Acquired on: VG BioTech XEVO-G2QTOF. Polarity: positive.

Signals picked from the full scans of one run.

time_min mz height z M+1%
3.64 199.989 1.2e2 - -
3.64 356.188 4.0e2 - -
3.64 177.112 2.8e2 - -
3.65 378.134 2.1e2 - -
3.65 159.097 1.1e2 - -
3.65 177.115 1.8e2 - -
3.65 844.263 1.4e2 - -
3.65 163.032 1.4e2 - -
3.65 843.240 1.3e2 - -
3.66 443.301 2.8e2 - -
3.66 181.121 1.8e2 - -
3.66 128.951 3.0e2 - -
3.66 535.139 2.9e2 - -
3.66 205.052 1.9e2 - -
3.66 182.985 1.9e2 - -
3.67 535.153 2.9e2 - -
3.67 112.017 2.3e2 - -
3.67 184.985 2.1e2 - -
3.67 333.193 1.8e2 - -
3.67 165.091 1.3e2 - -
3.67 156.962 1.2e2 - -
3.67 171.139 1.7e2 - -
3.67 207.136 1.7e2 - -
3.68 142.124 1.8e2 - -
3.68 297.074 1.3e2 - -
3.68 518.137 1.5e2 - -
3.68 111.520 1.4e2 - -
3.68 171.019 1.3e2 - -
3.68 171.991 2.8e2 - -
3.68 89.509 1.7e2 - -
3.68 153.127 1.6e2 - -
3.68 391.083 1.5e2 - -
3.68 148.060 1.2e2 - -
3.69 167.107 1.8e2 - -
3.69 308.097 1.6e2 - -
3.69 477.303 1.3e2 - -
3.69 197.114 1.1e2 - -
3.69 112.019 1.7e2 - -
3.70 130.966 3.7e2 - -
3.70 172.094 2.6e2 - -
